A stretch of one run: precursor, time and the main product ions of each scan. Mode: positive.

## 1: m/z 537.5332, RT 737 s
519.3337 [32]; 502.3618 [9]; 501.2427 [33]; 493.3845 [11]; 433.2713 [39]; 425.2513 [9]; 424.1568 [29]; 423.2632 [11]; 416.2309 [11]; 415.2676 [49]; 302.0421 [10]; 301.0740 [100]; 284.0910 [10]; 283.0265 [16]; 265.0694 [37]; 247.0370 [30]; 229.0718 [36]; 197.0997 [55]

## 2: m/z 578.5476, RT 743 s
561.2401 [3]; 560.3331 [12]; 559.1472 [3]; 555.1428 [3]; 532.3065 [12]; 531.2612 [4]; 477.4197 [3]; 466.1161 [4]; 397.3102 [8]; 391.1088 [3]; 333.1046 [3]; 310.0771 [4]; 294.1035 [22]; 272.1418 [3]; 250.2125 [3]; 238.0525 [9]; 237.0596 [16]; 236.0936 [100]

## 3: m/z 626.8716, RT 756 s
607.3331 [7]; 516.3126 [33]; 515.3495 [100]; 410.3875 [3]; 391.1136 [4]; 369.1475 [4]; 310.0958 [8]; 282.1124 [9]; 202.0871 [11]; 200.0299 [10]

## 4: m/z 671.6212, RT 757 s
654.3098 [5]; 653.3215 [10]; 652.6768 [6]; 652.2808 [7]; 651.8217 [3]; 651.6176 [23]; 626.4448 [4]; 560.1707 [4]; 559.2928 [8]; 541.2590 [3]; 483.3317 [5]; 436.1768 [16]; 435.1819 [100]; 434.1799 [7]; 391.0583 [4]; 367.2030 [3]; 323.0798 [9]; 291.9901 [7]

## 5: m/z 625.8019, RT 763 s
609.1180 [5]; 608.3843 [10]; 607.3545 [12]; 606.3302 [7]; 589.2406 [3]; 516.3114 [7]; 515.3427 [100]; 514.3102 [7]; 513.3497 [22]; 496.2394 [4]; 495.2826 [13]; 478.3371 [11]; 477.3026 [17]; 410.3300 [4]; 310.2941 [4]; 310.1135 [7]; 202.0352 [3]; 200.0966 [12]

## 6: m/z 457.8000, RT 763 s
441.1961 [8]; 440.3670 [10]; 439.2414 [14]; 438.3350 [20]; 438.0821 [7]; 411.2804 [5]; 376.1090 [5]; 367.3616 [23]; 366.4299 [100]; 321.3106 [9]; 315.0789 [5]; 313.1387 [4]; 312.1011 [4]; 298.2081 [6]; 284.1889 [8]; 256.1180 [6]; 212.2013 [27]; 200.1546 [4]

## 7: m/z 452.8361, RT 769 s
313.3577 [20]; 312.3706 [100]; 310.3847 [11]; 184.2154 [5]

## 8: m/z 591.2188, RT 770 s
589.4107 [8]; 574.4191 [4]; 573.4192 [7]; 554.3310 [14]; 553.3724 [34]; 480.1561 [5]; 479.1801 [41]; 429.3695 [14]; 412.3573 [21]; 411.3690 [100]; 310.0977 [14]; 238.0969 [6]; 237.0301 [5]; 216.0077 [5]; 215.0420 [19]

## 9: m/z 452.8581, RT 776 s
436.3073 [3]; 435.2402 [5]; 413.2619 [6]; 411.1358 [9]; 325.1219 [9]; 312.3793 [100]; 309.1479 [11]

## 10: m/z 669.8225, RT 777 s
652.6029 [7]; 651.6364 [16]; 651.1985 [4]; 650.6624 [30]; 650.0922 [5]; 646.8039 [3]; 631.5477 [6]; 630.4946 [6]; 559.2878 [6]; 558.3184 [51]; 557.3201 [100]; 556.1734 [4]; 488.1230 [5]; 435.1695 [17]; 371.2420 [4]; 311.0979 [4]; 310.0999 [15]; 200.0183 [8]

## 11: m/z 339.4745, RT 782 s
322.2864 [16]; 321.2855 [100]; 304.3040 [9]; 303.2475 [21]; 283.2807 [6]; 269.2233 [7]; 255.1668 [10]; 241.1936 [10]; 237.1742 [5]; 227.1757 [9]; 223.2052 [7]; 213.1786 [7]; 209.2181 [4]; 199.1622 [5]; 185.1548 [5]; 171.1622 [6]; 157.1034 [4]; 153.0990 [4]

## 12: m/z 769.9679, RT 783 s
759.7095 [23]; 751.6508 [25]; 615.2723 [19]; 610.4180 [20]; 609.3835 [59]; 591.3522 [45]; 555.2858 [72]; 513.5159 [20]; 436.3803 [27]; 434.9188 [36]; 423.2764 [54]; 411.1162 [20]; 369.1389 [27]; 325.2500 [45]; 311.1646 [24]; 310.1462 [35]; 309.1709 [100]; 279.1470 [29]

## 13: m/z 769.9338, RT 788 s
753.3698 [4]; 611.2657 [5]; 610.3254 [32]; 609.3461 [100]; 591.3577 [8]; 557.3286 [9]; 556.3123 [35]; 555.3174 [99]; 515.3685 [5]; 511.2370 [9]; 493.3200 [6]; 424.2736 [14]; 423.2778 [75]; 396.2641 [7]; 395.2416 [44]; 370.1815 [9]; 369.2216 [38]; 237.1770 [8]

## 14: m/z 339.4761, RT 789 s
333.2758 [5]; 321.2687 [100]; 320.1780 [5]; 304.1480 [4]; 303.3117 [45]; 283.3163 [11]; 269.0905 [4]; 253.0419 [7]; 249.1475 [5]; 213.2098 [8]; 211.0443 [6]; 195.2092 [4]; 185.0933 [8]; 163.1158 [6]; 155.0422 [4]; 153.1412 [6]; 143.1579 [10]; 139.0237 [6]

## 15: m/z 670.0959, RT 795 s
651.6384 [5]; 650.5936 [8]; 559.2960 [4]; 558.3185 [14]; 557.3317 [42]; 435.1646 [100]; 391.1157 [5]; 311.1836 [5]; 310.1099 [13]; 289.0951 [4]; 282.3376 [3]

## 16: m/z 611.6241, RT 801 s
595.3242 [5]; 593.3563 [4]; 592.3188 [4]; 581.3346 [7]; 516.4009 [13]; 501.2558 [8]; 500.2991 [24]; 499.3689 [100]; 313.1757 [18]; 311.1284 [6]; 310.1102 [9]; 295.1058 [6]; 294.0977 [14]; 292.0598 [5]; 284.2665 [5]; 255.2076 [4]; 216.0663 [9]; 200.0761 [5]

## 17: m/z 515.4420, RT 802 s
507.2974 [29]; 506.8636 [8]; 505.3486 [10]; 498.2699 [13]; 497.2923 [17]; 496.3410 [15]; 473.1942 [11]; 457.3276 [9]; 436.4046 [17]; 435.3281 [38]; 395.3009 [100]; 383.1332 [8]; 347.3838 [9]; 330.0133 [9]; 312.2228 [8]; 283.1528 [10]; 254.1716 [19]; 253.9036 [8]

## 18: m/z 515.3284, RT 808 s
513.3085 [6]; 504.2065 [5]; 498.2384 [8]; 497.2651 [8]; 497.0460 [6]; 496.3160 [11]; 495.3099 [8]; 479.3581 [10]; 477.2870 [10]; 436.3947 [21]; 435.3298 [100]; 422.5034 [7]; 396.2920 [6]; 395.3896 [16]; 395.1819 [6]; 349.1450 [7]; 240.2884 [6]; 200.0660 [10]

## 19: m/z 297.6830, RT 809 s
279.2403 [29]; 275.8048 [30]; 256.2101 [36]; 255.0218 [36]; 251.1779 [29]; 250.2098 [46]; 240.8966 [43]; 237.0223 [73]; 215.2327 [34]; 214.2331 [53]; 210.9642 [37]; 184.1205 [53]; 170.0290 [35]; 151.0219 [37]; 148.1023 [100]; 124.1067 [54]; 118.0480 [32]; 114.9593 [31]

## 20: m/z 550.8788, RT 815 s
534.3235 [16]; 533.4402 [4]; 532.4635 [12]; 422.2555 [28]; 421.7929 [3]; 371.7523 [8]; 371.2899 [16]; 370.7407 [30]; 370.2694 [62]; 300.2825 [25]; 296.3216 [3]; 295.3174 [17]; 294.2976 [100]; 282.2070 [4]; 209.2077 [5]

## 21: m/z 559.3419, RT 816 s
479.3406 [14]; 455.3545 [3]; 440.3367 [9]; 439.3692 [56]; 379.2350 [11]; 378.7647 [49]; 378.2868 [100]

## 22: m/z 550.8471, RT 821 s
534.3441 [23]; 533.2542 [11]; 532.5842 [11]; 532.2928 [18]; 515.3480 [9]; 514.3171 [8]; 465.2157 [9]; 422.2679 [32]; 371.3000 [11]; 370.7632 [36]; 370.2900 [85]; 341.1949 [9]; 327.1857 [8]; 300.2484 [21]; 296.3207 [7]; 295.2231 [16]; 294.2767 [100]; 282.3203 [7]

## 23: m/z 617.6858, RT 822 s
598.2449 [26]; 595.3031 [23]; 581.4457 [22]; 569.9620 [30]; 563.3968 [17]; 539.4506 [26]; 538.4021 [50]; 537.2546 [82]; 536.2460 [91]; 515.2913 [26]; 499.2805 [100]; 456.3837 [23]; 437.3699 [16]; 434.2718 [21]; 371.1597 [28]; 369.1336 [16]; 294.2406 [16]; 218.0529 [18]

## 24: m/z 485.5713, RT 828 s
475.1942 [100]; 474.7406 [41]; 467.2906 [36]; 466.4438 [32]; 451.2185 [53]; 428.2091 [35]; 417.0879 [20]; 413.1818 [24]; 374.3344 [26]; 352.3654 [20]; 345.2406 [22]; 343.1155 [22]; 338.3360 [81]; 324.8752 [20]; 287.2095 [32]; 257.0527 [23]; 255.0686 [66]; 228.1154 [18]

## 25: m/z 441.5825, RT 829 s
423.3472 [100]; 405.3226 [41]; 351.2103 [54]; 287.2899 [63]; 285.2654 [49]; 248.1079 [59]; 247.2102 [78]; 235.1117 [53]; 233.1662 [97]; 217.0720 [58]; 207.0351 [42]; 200.9280 [50]; 189.1503 [54]; 187.1286 [54]; 175.0938 [49]; 173.1611 [55]; 149.1007 [51]; 134.9958 [55]

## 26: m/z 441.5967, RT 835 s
425.1809 [47]; 424.3413 [56]; 423.4295 [100]; 422.4380 [44]; 422.1363 [31]; 405.3520 [28]; 399.1122 [34]; 396.8442 [24]; 395.0009 [23]; 385.3266 [54]; 311.1410 [25]; 287.2582 [42]; 270.2226 [40]; 259.0707 [32]; 242.2376 [37]; 147.0957 [26]; 145.1269 [25]; 133.0618 [32]

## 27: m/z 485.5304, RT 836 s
483.2691 [47]; 468.3408 [100]; 467.4347 [32]; 466.4372 [82]; 465.8040 [49]; 445.2154 [52]; 440.3548 [94]; 427.2893 [41]; 424.0670 [34]; 343.1205 [48]; 341.0856 [30]; 339.0838 [34]; 330.1467 [41]; 329.1009 [63]; 310.1352 [80]; 305.1831 [71]; 283.1341 [37]; 256.0544 [32]

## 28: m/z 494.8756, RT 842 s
298.3349 [14]; 271.2962 [23]; 270.3281 [100]; 268.3021 [7]; 242.2761 [7]

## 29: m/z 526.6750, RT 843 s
510.4801 [6]; 509.3790 [20]; 508.8881 [4]; 508.4548 [16]; 507.2320 [7]; 491.4003 [4]; 485.1234 [6]; 484.2434 [9]; 447.1928 [5]; 393.2283 [5]; 327.1595 [15]; 301.3248 [4]; 300.2405 [18]; 283.1728 [8]; 282.2855 [9]; 271.2814 [15]; 270.2809 [100]; 227.0549 [4]

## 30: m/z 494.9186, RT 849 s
479.1350 [7]; 478.3094 [15]; 477.1518 [13]; 475.3743 [9]; 462.1680 [6]; 459.2206 [5]; 455.1893 [7]; 449.3336 [6]; 419.2177 [8]; 413.2965 [10]; 411.0753 [6]; 405.1277 [6]; 283.1357 [10]; 271.3182 [23]; 270.3166 [100]; 255.1240 [18]; 213.0907 [7]; 197.0736 [9]

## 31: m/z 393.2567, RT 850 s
281.1481 [21]; 280.1405 [9]; 279.8041 [4]; 279.0781 [47]; 260.9086 [5]; 260.1242 [9]; 167.0311 [25]; 150.0372 [11]; 149.0258 [100]; 113.1240 [9]; 112.8887 [4]

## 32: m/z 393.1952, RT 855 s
383.3031 [4]; 377.2406 [3]; 375.2422 [7]; 281.1412 [21]; 279.9855 [12]; 279.0807 [62]; 269.1586 [6]; 260.1057 [9]; 259.7731 [5]; 251.0319 [6]; 213.0795 [3]; 195.1143 [5]; 168.0003 [8]; 166.9747 [30]; 150.0217 [16]; 148.9958 [100]; 113.0751 [13]

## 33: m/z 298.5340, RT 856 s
291.0544 [97]; 289.1823 [37]; 285.8968 [60]; 281.1304 [84]; 279.2410 [70]; 278.9907 [37]; 270.2626 [61]; 242.8343 [43]; 236.0530 [37]; 212.1159 [68]; 199.9281 [30]; 186.8968 [100]; 182.1295 [37]; 167.1158 [24]; 141.8654 [58]; 117.0844 [55]; 109.1172 [63]; 101.9273 [24]

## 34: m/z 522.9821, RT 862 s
514.8344 [3]; 463.3442 [3]; 433.3242 [4]; 317.1271 [6]; 299.3170 [22]; 298.3446 [100]; 271.3271 [13]; 270.3165 [59]

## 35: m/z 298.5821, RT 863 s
281.2520 [10]; 281.0224 [27]; 280.1855 [20]; 279.1351 [37]; 271.1782 [33]; 270.3030 [35]; 268.1148 [17]; 267.0571 [100]; 262.2230 [45]; 257.2722 [23]; 243.2095 [15]; 239.2032 [21]; 212.9906 [33]; 195.1155 [25]; 194.1469 [12]; 134.1107 [18]; 121.1140 [20]; 116.1466 [15]

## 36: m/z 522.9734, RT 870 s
506.3219 [8]; 505.2073 [8]; 504.3849 [9]; 503.3237 [8]; 483.2288 [5]; 477.3739 [8]; 465.3674 [27]; 463.2855 [5]; 453.4277 [5]; 407.3242 [9]; 333.1297 [5]; 323.1826 [5]; 300.3362 [5]; 299.3036 [19]; 298.3503 [100]; 271.2568 [14]; 270.3051 [51]; 268.2270 [8]

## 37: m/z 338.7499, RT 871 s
322.1749 [8]; 321.3064 [86]; 320.1351 [6]; 304.2112 [7]; 303.2504 [100]; 302.3614 [7]; 279.0756 [8]; 269.1797 [6]; 257.0532 [7]; 225.0841 [7]; 221.0293 [8]; 212.2542 [6]; 209.0821 [6]; 199.0185 [8]; 163.1592 [11]; 149.0957 [12]; 135.1635 [6]; 123.1665 [8]

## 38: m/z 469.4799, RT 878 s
451.3333 [48]; 450.3359 [48]; 441.7398 [33]; 425.3929 [23]; 413.2058 [27]; 412.2796 [20]; 407.7408 [26]; 407.1816 [22]; 392.2661 [22]; 341.0896 [71]; 339.1168 [100]; 337.1524 [22]; 328.6749 [29]; 327.1388 [40]; 283.1278 [29]; 273.2026 [26]; 223.0431 [22]; 214.9337 [25]

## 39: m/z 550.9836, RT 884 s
535.2976 [3]; 461.3321 [3]; 439.3744 [6]; 313.1331 [4]; 312.1054 [29]; 299.3708 [16]; 298.3622 [64]; 296.3056 [6]; 295.0989 [23]; 294.1478 [100]; 238.0789 [7]; 226.1013 [9]; 214.0669 [10]; 201.0335 [4]; 200.0471 [24]

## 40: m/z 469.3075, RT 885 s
467.1607 [81]; 452.2165 [49]; 451.3782 [70]; 449.2811 [26]; 435.2696 [28]; 426.2308 [33]; 406.7410 [37]; 385.2549 [24]; 355.0656 [35]; 351.2094 [22]; 341.1497 [29]; 339.0972 [61]; 337.1125 [27]; 327.1833 [27]; 283.0545 [38]; 270.2617 [24]; 215.1313 [23]; 197.1166 [100]

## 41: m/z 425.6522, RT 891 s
407.2884 [100]; 393.1783 [42]; 390.2552 [30]; 387.0534 [79]; 380.1474 [31]; 379.3972 [27]; 371.2096 [61]; 369.1472 [54]; 368.2405 [29]; 365.1469 [31]; 340.3344 [27]; 313.1783 [37]; 301.2404 [31]; 239.0704 [39]; 237.0673 [33]; 231.1636 [49]; 188.1467 [74]; 142.1154 [61]

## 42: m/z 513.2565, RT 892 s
511.3647 [17]; 511.1673 [46]; 496.2685 [21]; 495.1527 [27]; 493.3996 [23]; 478.3614 [19]; 472.2418 [16]; 467.2300 [18]; 466.3343 [13]; 454.4065 [13]; 399.1964 [15]; 371.1826 [15]; 327.1835 [22]; 290.9906 [13]; 256.2659 [12]; 255.1067 [100]; 229.0221 [14]; 197.0278 [14]

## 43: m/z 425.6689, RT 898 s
409.2711 [48]; 408.1830 [77]; 407.3073 [100]; 407.0649 [27]; 388.2997 [19]; 365.1732 [48]; 357.0664 [20]; 322.3644 [24]; 313.1602 [28]; 312.1161 [18]; 307.1738 [19]; 295.0993 [19]; 244.2648 [31]; 239.1296 [22]; 213.1391 [20]; 200.0377 [54]; 187.1333 [29]; 151.1243 [19]

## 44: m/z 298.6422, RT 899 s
285.1783 [16]; 281.0367 [13]; 280.2438 [39]; 279.0954 [32]; 270.2720 [29]; 268.2434 [30]; 255.0727 [24]; 254.7110 [14]; 253.8032 [16]; 252.8380 [100]; 237.0028 [35]; 236.0534 [13]; 230.9584 [18]; 229.9907 [15]; 186.9742 [62]; 159.1205 [20]; 156.0844 [14]; 148.1782 [14]

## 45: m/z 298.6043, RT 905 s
284.8915 [5]; 282.3342 [13]; 280.2249 [90]; 279.2444 [100]; 262.2717 [88]; 254.0526 [58]; 252.8026 [25]; 251.0218 [32]; 237.1468 [22]; 213.1409 [36]; 201.0204 [10]; 182.9886 [13]; 158.8344 [40]; 157.0530 [62]; 153.1141 [17]; 149.1153 [22]; 122.9956 [33]; 111.1467 [36]

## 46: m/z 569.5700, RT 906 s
553.3500 [6]; 314.1740 [15]; 313.1740 [100]; 271.1208 [21]; 256.1899 [5]; 255.1389 [31]; 213.0874 [5]

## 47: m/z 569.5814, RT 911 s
553.4160 [7]; 553.1842 [12]; 551.3196 [5]; 550.4957 [15]; 535.3575 [20]; 533.2164 [5]; 513.3541 [7]; 471.2147 [5]; 371.1519 [16]; 314.2080 [11]; 313.1721 [100]; 312.3036 [12]; 311.3139 [5]; 272.1596 [4]; 271.1475 [23]; 256.1420 [9]; 255.1465 [31]; 213.1079 [15]

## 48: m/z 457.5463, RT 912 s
441.2009 [5]; 439.2976 [3]; 346.1920 [15]; 345.1925 [100]; 261.0821 [4]; 237.1382 [4]; 234.1319 [4]; 233.0592 [34]

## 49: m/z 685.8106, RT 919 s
683.4318 [100]; 682.3878 [23]; 681.3271 [13]; 678.9167 [20]; 673.9805 [15]; 667.6071 [16]; 660.9592 [14]; 610.9915 [17]; 557.3030 [13]; 529.1478 [21]; 519.4285 [20]; 515.3991 [37]; 498.0536 [12]; 483.2719 [18]; 428.5052 [17]; 419.3384 [13]; 371.2416 [15]; 329.1623 [14]

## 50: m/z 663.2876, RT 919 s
608.3009 [29]; 607.3256 [100]; 552.3073 [41]; 551.3213 [97]; 496.3052 [18]; 495.2883 [38]; 489.4128 [7]; 405.2511 [3]

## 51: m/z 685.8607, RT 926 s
683.4781 [33]; 667.4612 [29]; 651.3380 [43]; 641.1781 [51]; 619.2720 [43]; 557.4906 [40]; 545.2091 [32]; 543.7104 [52]; 541.2718 [100]; 528.3035 [41]; 527.3352 [74]; 515.2424 [44]; 514.2720 [45]; 513.3659 [53]; 472.0857 [68]; 441.0849 [34]; 331.2093 [43]; 287.1782 [28]

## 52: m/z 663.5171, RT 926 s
608.3021 [29]; 607.3259 [100]; 552.2742 [37]; 551.2984 [99]; 550.9227 [3]; 496.2387 [17]; 495.2628 [28]; 489.3481 [5]

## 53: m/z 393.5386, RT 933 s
375.2312 [8]; 349.1405 [5]; 348.2686 [7]; 336.2089 [5]; 335.2767 [9]; 323.2350 [6]; 281.0894 [5]; 280.0584 [4]; 270.1872 [7]; 269.1530 [30]; 268.1478 [100]; 267.1805 [18]; 253.1454 [4]; 251.1270 [8]; 235.1517 [6]; 211.1140 [7]; 199.0881 [5]; 183.1625 [4]

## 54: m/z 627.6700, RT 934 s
625.4861 [7]; 611.3499 [14]; 609.3091 [14]; 593.3610 [31]; 555.3011 [7]; 554.2885 [8]; 516.2303 [12]; 483.3865 [7]; 415.2220 [11]; 404.0809 [9]; 372.2622 [17]; 371.2136 [100]; 364.1049 [7]; 329.1832 [26]; 314.2231 [8]; 313.1699 [38]; 284.0542 [9]; 271.2041 [14]

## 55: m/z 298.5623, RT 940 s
296.2711 [12]; 281.0825 [30]; 269.2405 [71]; 265.2721 [100]; 252.8016 [18]; 250.8971 [46]; 243.0836 [62]; 229.8660 [38]; 226.2412 [95]; 210.2436 [75]; 209.8966 [48]; 201.0422 [6]; 199.9011 [69]; 160.1471 [31]

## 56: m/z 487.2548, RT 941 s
485.3489 [36]; 471.3376 [14]; 470.3618 [16]; 468.1906 [10]; 467.2841 [26]; 446.1164 [19]; 445.2201 [100]; 444.1790 [11]; 443.2387 [14]; 441.4354 [19]; 430.2821 [15]; 429.2336 [37]; 427.4380 [11]; 341.1661 [13]; 337.3491 [14]; 315.2474 [17]; 315.0505 [14]; 305.1016 [55]

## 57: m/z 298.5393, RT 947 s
280.9276 [62]; 280.1463 [24]; 263.1470 [50]; 253.1353 [34]; 252.8029 [20]; 237.1781 [19]; 226.1157 [61]; 204.0219 [100]; 201.9911 [44]; 187.1216 [27]; 186.9195 [38]; 180.9905 [30]; 170.0526 [17]; 139.1461 [13]; 136.9591 [30]; 126.8730 [20]; 109.0515 [18]; 100.0740 [30]

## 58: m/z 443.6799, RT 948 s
441.3413 [22]; 427.2021 [22]; 425.2261 [20]; 424.3925 [23]; 403.1956 [29]; 399.2492 [39]; 385.2567 [31]; 383.2225 [17]; 372.2869 [18]; 361.7724 [18]; 315.7657 [23]; 287.2075 [15]; 275.1176 [21]; 273.2239 [16]; 261.1135 [100]; 259.0750 [21]; 189.0190 [15]; 185.1313 [23]

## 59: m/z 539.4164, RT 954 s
523.3234 [29]; 522.4576 [38]; 521.3927 [19]; 520.4277 [21]; 520.1411 [13]; 493.4423 [14]; 477.3310 [14]; 419.2278 [18]; 406.1787 [10]; 405.2128 [10]; 327.1107 [61]; 311.1550 [14]; 283.2160 [10]; 255.9946 [14]; 255.1892 [100]; 225.2121 [9]; 213.0256 [17]; 197.0670 [13]

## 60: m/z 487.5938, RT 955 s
471.3245 [9]; 471.1469 [10]; 447.3064 [9]; 446.2299 [16]; 445.2193 [100]; 442.3129 [13]; 441.3135 [10]; 441.0836 [11]; 431.3023 [12]; 430.3054 [13]; 429.2137 [33]; 367.3513 [12]; 358.7323 [9]; 345.1867 [13]; 315.1788 [11]; 305.1068 [63]; 244.1093 [11]; 229.0016 [9]

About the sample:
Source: Fungi
Mass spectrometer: amaZon X
Preparation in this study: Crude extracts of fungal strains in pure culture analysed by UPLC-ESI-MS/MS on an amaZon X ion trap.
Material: crude extract of pure fungal culture
Method: UPLC-ESI-MS/MS, amaZon X
Setting: root endosphere isolate
Project: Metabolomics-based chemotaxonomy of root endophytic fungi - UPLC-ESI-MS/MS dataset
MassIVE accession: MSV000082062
